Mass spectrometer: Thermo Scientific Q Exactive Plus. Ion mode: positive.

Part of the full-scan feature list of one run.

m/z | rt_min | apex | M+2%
256.1291 | 1.27 | 3.6e6 | -
114.0550 | 1.27 | 3.5e6 | -
190.1073 | 1.27 | 3.3e6 | -
245.1495 | 1.27 | 3.0e6 | -
174.1125 | 1.27 | 2.9e6 | -
289.1393 | 1.27 | 2.9e6 | -
128.0706 | 1.27 | 2.8e6 | -
140.0342 | 1.27 | 2.7e6 | -
244.1292 | 1.27 | 2.6e6 | -
172.0968 | 1.27 | 2.5e6 | -
173.1397 | 1.27 | 2.4e6 | -
164.0740 | 1.27 | 2.4e6 | -
162.0760 | 1.27 | 2.4e6 | -
85.0285 | 1.27 | 2.4e6 | -
248.1241 | 1.27 | 2.3e6 | -
206.1023 | 1.27 | 2.3e6 | -
87.0264 | 1.27 | 2.3e6 | -
303.1187 | 1.27 | 2.2e6 | -
218.1024 | 1.27 | 2.2e6 | -
244.0817 | 1.27 | 2.2e6 | -
176.0554 | 1.27 | 2.2e6 | -
151.0579 | 1.27 | 2.2e6 | -
259.1289 | 1.27 | 2.1e6 | -
158.0925 | 1.27 | 2.1e6 | -
296.0988 | 1.27 | 2.1e6 | -
144.1019 | 1.27 | 2.0e6 | -
169.0357 | 1.27 | 2.0e6 | -
136.0618 | 1.27 | 2.0e6 | -
84.0445 | 1.27 | 1.9e6 | -
168.1132 | 1.27 | 1.8e6 | -
245.0769 | 1.27 | 1.8e6 | -
154.0378 | 1.27 | 1.8e6 | -
229.1547 | 1.27 | 1.8e6 | -
254.1247 | 1.27 | 1.7e6 | -
138.0429 | 1.27 | 1.7e6 | -
275.1236 | 1.27 | 1.7e6 | -
262.1285 | 1.27 | 1.7e6 | -
127.0391 | 1.27 | 1.6e6 | -
198.0760 | 1.27 | 1.5e6 | -
290.1345 | 1.27 | 1.5e6 | -
228.0979 | 1.27 | 1.5e6 | -
226.0713 | 1.27 | 1.5e6 | -
333.1655 | 1.27 | 1.4e6 | -
201.1596 | 1.27 | 1.4e6 | -
212.0918 | 1.27 | 1.4e6 | -
280.1391 | 1.27 | 1.3e6 | -
224.0915 | 1.27 | 1.3e6 | -
176.1282 | 1.27 | 1.3e6 | -
260.1241 | 1.27 | 1.3e6 | -
262.1033 | 1.27 | 1.3e6 | -
302.1345 | 1.27 | 1.2e6 | -
110.0349 | 1.27 | 1.2e6 | -
321.1293 | 1.27 | 1.2e6 | -
246.1085 | 1.27 | 1.2e6 | -
316.1503 | 1.27 | 1.2e6 | -
290.1234 | 1.27 | 1.2e6 | -
106.0486 | 1.27 | 1.1e6 | -
170.0811 | 1.27 | 1.1e6 | -
318.1294 | 1.27 | 1.1e6 | -
119.0834 | 1.27 | 1.1e6 | -
168.0656 | 1.27 | 1.1e6 | -
250.1284 | 1.27 | 1.1e6 | -
146.1308 | 1.27 | 1.1e6 | -
206.0660 | 1.27 | 1.1e6 | -
203.0484 | 1.27 | 1.1e6 | -
216.0979 | 1.27 | 1.0e6 | -
266.1244 | 1.27 | 1.0e6 | -
218.1388 | 1.27 | 1.0e6 | -
112.0393 | 1.27 | 1.0e6 | -
158.0449 | 1.27 | 1.0e6 | -
219.0976 | 1.27 | 1.0e6 | -
219.1340 | 1.27 | 1.0e6 | -
256.0816 | 1.27 | 1.0e6 | -
88.0393 | 1.27 | 1.0e6 | -
240.0867 | 1.27 | 9.9e5 | -
226.1185 | 1.27 | 9.5e5 | -
95.0603 | 1.27 | 9.4e5 | -
215.1392 | 1.27 | 9.3e5 | -
277.1030 | 1.27 | 9.2e5 | -
254.0772 | 1.27 | 9.1e5 | -
324.1112 | 1.27 | 9.1e5 | -
208.0639 | 1.27 | 9.0e5 | -
277.1395 | 1.27 | 9.0e5 | -
186.1124 | 1.27 | 9.0e5 | -
276.1079 | 1.27 | 9.0e5 | -
255.1339 | 1.27 | 8.7e5 | -
234.0610 | 1.27 | 8.7e5 | -
97.0284 | 1.27 | 8.4e5 | -
158.0813 | 1.27 | 8.3e5 | -
102.0913 | 1.27 | 8.2e5 | -
342.1393 | 1.27 | 8.1e5 | -
274.1396 | 1.27 | 8.1e5 | -
195.1129 | 1.27 | 8.0e5 | -
282.1193 | 1.27 | 8.0e5 | -
310.1497 | 1.27 | 7.8e5 | -
325.1134 | 1.27 | 7.7e5 | -
232.1178 | 1.27 | 7.6e5 | -
234.0972 | 1.27 | 7.6e5 | -
305.1345 | 1.27 | 7.3e5 | -
229.1182 | 1.27 | 7.3e5 | -
270.0971 | 1.27 | 7.3e5 | -
99.0440 | 1.27 | 7.3e5 | -
103.0389 | 1.27 | 7.3e5 | -
131.0704 | 1.27 | 7.2e5 | -
239.1390 | 1.27 | 7.1e5 | -
115.0502 | 1.27 | 7.0e5 | -
142.0498 | 1.27 | 7.0e5 | -
278.1240 | 1.27 | 7.0e5 | -
248.1132 | 1.27 | 6.9e5 | -
315.1549 | 1.27 | 6.7e5 | -
148.0968 | 1.27 | 6.5e5 | -
214.0709 | 1.27 | 6.5e5 | -
201.1233 | 1.27 | 6.4e5 | -
291.1550 | 1.27 | 6.3e5 | -
152.0706 | 1.27 | 6.3e5 | -
202.1072 | 1.27 | 6.2e5 | -
110.0601 | 1.27 | 6.1e5 | -
98.0600 | 1.27 | 6.1e5 | -
210.0760 | 1.27 | 6.0e5 | -
117.0546 | 1.27 | 6.0e5 | -
301.1506 | 1.27 | 6.0e5 | -
188.0552 | 1.27 | 5.9e5 | -
232.0816 | 1.27 | 5.9e5 | -
233.1131 | 1.27 | 5.8e5 | -
132.1133 | 1.27 | 5.8e5 | -
468.1706 | 1.27 | 5.8e5 | -
189.0869 | 1.27 | 5.8e5 | -
197.0919 | 1.27 | 5.8e5 | -
216.1232 | 1.27 | 5.8e5 | -
201.0869 | 1.27 | 5.8e5 | -
260.1131 | 1.27 | 5.7e5 | -
175.1076 | 1.27 | 5.7e5 | -
129.0545 | 1.27 | 5.6e5 | -
218.0661 | 1.27 | 5.6e5 | -
142.0863 | 1.27 | 5.5e5 | -
243.1340 | 1.27 | 5.5e5 | -
184.0969 | 1.27 | 5.5e5 | -
228.0867 | 1.27 | 5.5e5 | -
254.1019 | 1.27 | 5.4e5 | -
156.0656 | 1.27 | 5.1e5 | -
236.1129 | 1.27 | 5.1e5 | -
264.1082 | 1.27 | 5.0e5 | -
262.0923 | 1.27 | 5.0e5 | -
213.0868 | 1.27 | 5.0e5 | -
200.0918 | 1.27 | 4.9e5 | -
157.0608 | 1.27 | 4.9e5 | -
257.1132 | 1.27 | 4.9e5 | -
332.1448 | 1.27 | 4.8e5 | -
240.1229 | 1.27 | 4.8e5 | -
149.0446 | 1.27 | 4.8e5 | -
235.1188 | 1.27 | 4.7e5 | -
289.0917 | 1.27 | 4.7e5 | -
147.0764 | 1.27 | 4.7e5 | -
215.1027 | 1.28 | 2.4e6 | -
213.1233 | 1.28 | 1.9e6 | -
188.1280 | 1.28 | 1.1e6 | -
200.0553 | 1.28 | 8.1e5 | -
184.0604 | 1.28 | 5.6e5 | -
226.1074 | 1.29 | 1.8e6 | -
188.1155 | 1.29 | 1.0e6 | -
132.0656 | 1.29 | 5.3e5 | -
233.1496 | 1.31 | 2.0e6 | -
182.0451 | 1.31 | 1.0e6 | -
256.1179 | 1.32 | 1.3e6 | -
200.1028 | 1.32 | 1.2e6 | -
180.1020 | 1.32 | 1.2e6 | -
172.0605 | 1.32 | 8.8e5 | -
168.0147 | 1.32 | 7.3e5 | -
159.1492 | 1.33 | 2.6e6 | -
318.1196 | 1.33 | 2.2e6 | -
371.1447 | 1.33 | 2.2e6 | -
385.1601 | 1.33 | 1.4e6 | -
288.1915 | 1.33 | 8.1e5 | -
195.1227 | 1.35 | 2.0e6 | -
183.0781 | 1.35 | 6.2e5 | -
330.1549 | 1.35 | 5.2e5 | -
95.0491 | 1.36 | 3.0e6 | -
363.1547 | 1.36 | 2.3e6 | -
268.1040 | 1.36 | 1.2e6 | -
103.0542 | 1.36 | 1.2e6 | -
107.0490 | 1.36 | 9.0e5 | -
274.1032 | 1.36 | 7.3e5 | -
329.1453 | 1.36 | 5.6e5 | -
137.0596 | 1.36 | 5.2e5 | -
86.0965 | 1.37 | 4.5e6 | -
429.1865 | 1.37 | 2.3e6 | -
205.1183 | 1.37 | 1.9e6 | -
248.1129 | 1.37 | 1.3e6 | -
357.1654 | 1.37 | 1.3e6 | -
194.0810 | 1.37 | 8.6e5 | -
264.0900 | 1.38 | 2.3e6 | 4
272.1233 | 1.38 | 6.0e5 | -
240.1805 | 1.38 | 4.8e5 | -
176.0918 | 1.40 | 4.2e6 | -
142.1227 | 1.40 | 9.3e5 | -
318.1295 | 1.42 | 9.3e5 | -
232.1292 | 1.42 | 7.1e5 | -
307.1862 | 1.42 | 5.0e5 | -
86.0945 | 1.44 | 2.2e6 | -
246.1448 | 1.44 | 1.8e6 | -
86.0938 | 1.44 | 7.0e5 | -
189.1233 | 1.45 | 3.1e6 | -
86.0934 | 1.45 | 9.6e5 | -
262.0380 | 1.45 | 8.2e5 | -
442.2282 | 1.45 | 6.2e5 | -
300.1189 | 1.45 | 5.2e5 | -
132.1080 | 1.46 | 3.1e6 | -
226.1550 | 1.46 | 1.9e6 | -
94.0651 | 1.46 | 7.6e5 | -
294.1182 | 1.46 | 7.1e5 | -
132.1125 | 1.46 | 7.1e5 | -
159.0288 | 1.46 | 6.1e5 | -
286.1395 | 1.46 | 5.1e5 | -
240.0866 | 1.48 | 2.8e6 | -
101.0233 | 1.48 | 2.8e6 | -
284.0989 | 1.48 | 2.7e6 | -
355.1498 | 1.48 | 1.5e6 | -
206.1023 | 1.48 | 1.1e6 | -
87.0935 | 1.48 | 8.5e5 | -
132.1059 | 1.49 | 3.1e6 | -
132.0950 | 1.49 | 1.6e6 | -
132.1112 | 1.49 | 8.8e5 | -
351.1761 | 1.49 | 7.4e5 | -
132.0515 | 1.49 | 7.2e5 | -
132.0907 | 1.49 | 7.2e5 | -
162.0550 | 1.50 | 2.3e6 | -
220.0817 | 1.50 | 2.0e6 | -
269.0880 | 1.50 | 1.5e6 | -
191.1026 | 1.50 | 1.5e6 | -
319.1136 | 1.50 | 1.2e6 | -
224.0554 | 1.50 | 1.1e6 | -
129.1022 | 1.50 | 9.4e5 | -
84.0445 | 1.50 | 5.6e5 | -
206.0447 | 1.50 | 5.6e5 | -
121.0648 | 1.51 | 3.7e6 | -
219.1340 | 1.51 | 2.2e6 | -
138.0913 | 1.51 | 1.2e6 | -
334.1606 | 1.53 | 5.7e5 | -
204.0503 | 1.53 | 5.2e5 | -
209.1020 | 1.53 | 5.2e5 | -
169.0132 | 1.53 | 4.7e5 | -
98.5120 | 1.54 | 2.8e6 | -
151.0614 | 1.54 | 7.6e5 | -
174.1237 | 1.57 | 2.3e6 | -
132.0915 | 1.57 | 5.1e5 | -
229.1183 | 1.58 | 3.5e6 | 6
157.0972 | 1.58 | 1.9e6 | -
132.1511 | 1.58 | 6.8e5 | -
115.0866 | 1.58 | 5.3e5 | -
230.1135 | 1.59 | 2.3e6 | -
198.0871 | 1.60 | 1.4e6 | -
263.1964 | 1.62 | 4.9e5 | -
242.1134 | 1.62 | 4.8e5 | -
220.1180 | 1.63 | 3.3e6 | -
261.1445 | 1.63 | 1.9e6 | -
294.1546 | 1.63 | 8.4e5 | -
152.0567 | 1.64 | 3.1e6 | -
268.1039 | 1.64 | 1.5e6 | -
153.0658 | 1.65 | 9.1e5 | -
99.5123 | 1.65 | 8.1e5 | -
228.1595 | 1.67 | 3.6e6 | -
114.0914 | 1.68 | 3.9e6 | -
86.0603 | 1.68 | 3.0e6 | -
142.1228 | 1.69 | 1.3e6 | -
188.0918 | 1.71 | 8.4e5 | -
182.0674 | 1.72 | 1.6e6 | -
146.0812 | 1.72 | 1.0e6 | -
215.1393 | 1.75 | 1.9e6 | -
184.0606 | 1.75 | 1.5e6 | -
203.1392 | 1.75 | 5.4e5 | -
140.0343 | 1.76 | 2.6e6 | -
190.1075 | 1.77 | 6.1e5 | -
88.0758 | 1.79 | 4.0e6 | -
196.1544 | 1.80 | 2.2e6 | -
143.0704 | 1.80 | 5.6e5 | -
186.0762 | 1.81 | 1.6e6 | -
168.1232 | 1.82 | 1.7e6 | -
89.0598 | 1.82 | 5.8e5 | -
153.0409 | 1.84 | 1.9e6 | -
118.0863 | 1.91 | 3.0e6 | -
434.1890 | 1.91 | 1.1e6 | 8
153.0408 | 1.92 | 3.5e6 | -
161.0810 | 1.93 | 6.7e5 | -
114.0914 | 1.94 | 4.3e6 | -
113.9637 | 1.94 | 1.7e6 | -
118.0863 | 1.99 | 3.0e6 | -
213.0871 | 1.99 | 1.1e6 | -
100.0757 | 2.07 | 4.4e6 | -
113.9638 | 2.07 | 1.7e6 | -
204.0868 | 2.07 | 1.4e6 | -
245.1610 | 2.11 | 6.0e5 | -
144.0479 | 2.14 | 6.3e5 | -
293.1167 | 2.19 | 5.8e5 | -
101.0598 | 2.22 | 1.4e6 | -
190.1075 | 2.22 | 1.0e6 | -
115.0391 | 2.23 | 4.7e5 | -
100.1121 | 2.28 | 5.7e5 | -
217.1549 | 2.33 | 1.5e6 | -
131.1180 | 2.33 | 7.2e5 | -
113.9638 | 2.37 | 1.8e6 | -
247.1287 | 2.38 | 1.5e6 | -
167.0564 | 2.42 | 1.6e6 | -
103.0542 | 2.45 | 2.7e6 | -
166.0784 | 2.46 | 5.2e5 | -
215.1392 | 2.48 | 2.7e6 | -
134.0963 | 2.48 | 7.7e5 | -
113.9637 | 2.49 | 1.9e6 | 16
88.0758 | 2.49 | 1.7e6 | -
279.1009 | 2.49 | 8.6e5 | 6
100.0724 | 2.50 | 1.7e6 | -
173.1648 | 2.52 | 7.6e5 | -
145.1336 | 2.56 | 6.6e5 | -
121.0318 | 2.57 | 4.8e5 | -
166.0783 | 2.59 | 1.5e6 | -
168.0292 | 2.59 | 1.2e6 | -
158.9615 | 2.60 | 2.0e6 | -
131.0491 | 2.60 | 1.9e6 | -
120.0771 | 2.60 | 7.5e5 | -
171.1129 | 2.61 | 8.8e5 | -
188.1393 | 2.61 | 6.5e5 | -
100.0808 | 2.62 | 6.7e5 | -
127.0502 | 2.63 | 1.8e6 | -
265.1547 | 2.63 | 1.1e6 | -
91.0542 | 2.63 | 1.0e6 | -
120.0761 | 2.63 | 9.2e5 | -
98.5121 | 2.64 | 3.2e6 | -
166.0792 | 2.65 | 2.0e6 | -
107.0491 | 2.65 | 1.8e6 | -
120.0765 | 2.66 | 9.5e5 | -
118.0863 | 2.68 | 3.5e6 | -
167.0836 | 2.68 | 1.3e6 | -
174.1279 | 2.68 | 5.4e5 | -
118.0652 | 2.69 | 6.0e5 | -
186.9564 | 2.69 | 4.6e5 | -
131.0491 | 2.70 | 4.0e6 | -
101.0793 | 2.70 | 3.1e6 | -
149.0598 | 2.70 | 2.4e6 | -
107.0491 | 2.70 | 2.4e6 | -
91.0541 | 2.70 | 1.5e6 | -
331.1650 | 2.70 | 1.0e6 | -
93.0699 | 2.70 | 6.0e5 | -
121.0781 | 2.70 | 5.5e5 | -
166.0920 | 2.73 | 1.9e6 | -
166.0977 | 2.73 | 4.7e5 | -
99.5123 | 2.74 | 7.9e5 | -
130.9665 | 2.75 | 5.8e5 | -
113.9638 | 2.77 | 1.8e6 | -
219.1340 | 2.77 | 6.6e5 | -
98.5121 | 2.78 | 3.1e6 | -
139.9822 | 2.79 | 5.7e5 | -
254.1600 | 2.85 | 1.4e6 | -
191.0915 | 2.85 | 1.0e6 | -
255.1453 | 2.89 | 9.9e5 | -
238.1188 | 2.89 | 6.9e5 | -
188.0378 | 2.95 | 7.4e5 | 5
203.1393 | 3.01 | 8.3e5 | -
154.0500 | 3.02 | 9.0e5 | -
160.0970 | 3.04 | 7.1e5 | -
227.1029 | 3.20 | 7.6e5 | -
233.1499 | 3.21 | 8.7e5 | -
143.1181 | 3.23 | 6.8e5 | -
272.1857 | 3.31 | 5.6e5 | -
162.9983 | 3.31 | 4.8e5 | -
247.1290 | 3.35 | 4.2e6 | 1
261.1446 | 3.39 | 4.4e6 | 1
243.1341 | 3.39 | 1.4e6 | -
212.1494 | 3.39 | 1.2e6 | -
242.1000 | 3.41 | 6.4e5 | -
113.9638 | 3.42 | 1.6e6 | -
205.0974 | 3.42 | 1.4e6 | -
188.0708 | 3.42 | 8.6e5 | -
254.1599 | 3.52 | 2.9e6 | 1
209.1022 | 3.52 | 1.9e6 | -
231.0842 | 3.52 | 4.8e5 | -
91.0390 | 3.64 | 6.1e5 | -
203.1392 | 3.66 | 5.2e5 | -
100.0757 | 3.67 | 4.3e6 | -
176.9721 | 3.69 | 4.7e5 | -
189.1234 | 3.69 | 2.2e6 | -
348.1766 | 3.71 | 6.5e5 | -
233.1498 | 3.72 | 5.9e5 | -
229.1549 | 3.79 | 1.6e6 | -
100.0757 | 3.83 | 3.7e6 | -
247.1290 | 3.84 | 3.6e6 | 1
162.0552 | 3.89 | 6.7e5 | -
208.0607 | 3.90 | 2.6e6 | -
261.1447 | 3.91 | 9.6e5 | -
279.1341 | 3.94 | 3.4e6 | 1
318.1661 | 3.94 | 7.0e5 | -
122.0965 | 3.97 | 5.9e5 | -
105.0700 | 3.98 | 7.2e5 | -
218.1026 | 4.02 | 1.1e6 | -
146.0602 | 4.03 | 5.8e5 | 22
187.1442 | 4.07 | 4.2e6 | -
231.1706 | 4.07 | 1.4e6 | -
254.1501 | 4.08 | 2.1e6 | -
236.1158 | 4.17 | 2.0e6 | -
359.1925 | 4.29 | 6.6e5 | -
235.1179 | 4.32 | 2.9e6 | -
298.1862 | 4.32 | 2.4e6 | 3
